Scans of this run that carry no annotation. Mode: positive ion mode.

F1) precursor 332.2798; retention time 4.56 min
peak 81.070 1; peak 87.045 100; peak 88.049 3; peak 88.075 1; peak 89.061 2; peak 95.086 3; peak 96.088 1; peak 130.088 2; peak 133.085 2; peak 151.095 1; peak 151.151 1; peak 164.092 2; peak 191.182 1; peak 195.126 2; peak 242.248 2; peak 243.249 2; peak 246.245 2; peak 270.246 4; peak 273.229 1; peak 284.260 3; peak 330.292 2; peak 332.280 74

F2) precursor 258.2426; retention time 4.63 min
peak 83.085 1; peak 86.059 1; peak 90.057 1; peak 137.135 2; peak 209.061 2; peak 209.131 1; peak 212.234 4; peak 215.199 1; peak 228.233 2; peak 229.972 1; peak 230.247 30; peak 231.251 5; peak 231.732 2; peak 232.253 1; peak 239.964 1; peak 240.230 13; peak 241.233 1; peak 243.113 1; peak 247.988 1; peak 258.243 100

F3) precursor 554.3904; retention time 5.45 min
peak 89.061 2; peak 95.085 2; peak 133.086 2; peak 171.137 1; peak 177.117 1; peak 227.200 100; peak 228.202 13; peak 229.202 1; peak 255.232 3; peak 257.223 1; peak 271.225 1; peak 359.163 1; peak 551.321 2; peak 552.315 2; peak 552.350 1; peak 554.388 8

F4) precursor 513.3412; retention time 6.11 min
peak 83.086 2; peak 89.061 9; peak 90.063 2; peak 109.102 3; peak 123.116 3; peak 124.081 2; peak 131.070 3; peak 133.085 7; peak 134.089 2; peak 155.099 2; peak 177.112 3; peak 221.141 2; peak 255.230 3; peak 283.263 46; peak 284.268 12; peak 285.268 2; peak 333.271 3; peak 377.204 2; peak 510.316 2; peak 510.806 2; peak 511.327 2; peak 513.340 100

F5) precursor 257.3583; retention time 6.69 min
peak 75.076 13; peak 81.104 27; peak 87.082 9; peak 89.098 100; peak 101.104 31; peak 103.121 66; peak 107.131 8; peak 109.147 21; peak 111.128 29; peak 115.126 16; peak 117.143 50; peak 121.153 23; peak 131.166 13; peak 133.144 10; peak 139.135 8; peak 139.172 37; peak 153.195 16; peak 157.194 15; peak 159.206 9; peak 176.955 11; peak 181.233 11; peak 199.255 9

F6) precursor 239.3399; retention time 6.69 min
peak 81.015 7; peak 81.109 11; peak 89.097 8; peak 95.126 100

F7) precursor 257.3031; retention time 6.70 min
peak 79.071 2; peak 81.089 2; peak 83.104 5; peak 85.120 18; peak 89.080 15; peak 97.084 4; peak 97.120 3; peak 101.081 4; peak 103.096 12; peak 109.124 4; peak 111.103 5; peak 121.128 3; peak 123.141 3; peak 131.135 9; peak 150.171 3; peak 163.184 4; peak 167.181 3; peak 173.190 8; peak 201.227 5; peak 219.249 4; peak 237.274 3; peak 257.303 100

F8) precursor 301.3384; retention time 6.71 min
peak 79.073 10; peak 81.089 36; peak 83.105 48; peak 85.120 53; peak 95.106 47; peak 96.110 10; peak 97.123 30; peak 99.138 15; peak 109.126 81; peak 123.145 11; peak 137.158 10; peak 139.179 14; peak 149.155 11; peak 239.288 58; peak 240.296 28; peak 241.291 10; peak 257.315 18; peak 258.307 100; peak 259.309 33; peak 276.315 28; peak 283.328 29; peak 284.330 15

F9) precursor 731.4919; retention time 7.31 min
peak 255.230 1; peak 311.296 3; peak 312.296 3; peak 313.299 1; peak 414.301 1; peak 447.219 2; peak 685.480 1; peak 711.568 1; peak 727.537 1; peak 728.544 1; peak 728.597 1; peak 729.514 3; peak 731.493 100

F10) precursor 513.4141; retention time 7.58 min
peak 81.069 1; peak 89.061 1; peak 97.099 1; peak 133.088 1; peak 135.079 1; peak 139.145 1; peak 142.026 3; peak 143.039 1; peak 190.100 1; peak 224.151 1; peak 227.199 1; peak 261.276 1; peak 342.293 1; peak 411.304 1; peak 471.003 1; peak 498.658 1; peak 505.416 1; peak 511.360 53; peak 511.889 1; peak 513.414 100

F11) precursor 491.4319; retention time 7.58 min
peak 85.102 5; peak 89.061 16; peak 95.087 1; peak 97.101 2; peak 109.104 1; peak 111.118 1; peak 125.131 2; peak 127.148 3; peak 133.086 8; peak 177.115 3; peak 239.151 4; peak 255.239 1; peak 311.295 100; peak 312.298 21; peak 313.299 1; peak 491.429 2

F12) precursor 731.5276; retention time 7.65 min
peak 87.045 1; peak 117.090 1; peak 119.083 1; peak 125.004 1; peak 225.164 1; peak 227.203 2; peak 255.231 1; peak 283.271 1; peak 339.324 1; peak 340.328 3; peak 341.330 1; peak 373.342 1; peak 412.290 1; peak 419.227 2; peak 614.439 1; peak 711.554 1; peak 728.539 1; peak 728.774 1; peak 729.419 2; peak 729.513 67; peak 731.528 100

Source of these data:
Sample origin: Homo sapiens
Acquired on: maXis
Method: maXis QTOF LC-MS
Study: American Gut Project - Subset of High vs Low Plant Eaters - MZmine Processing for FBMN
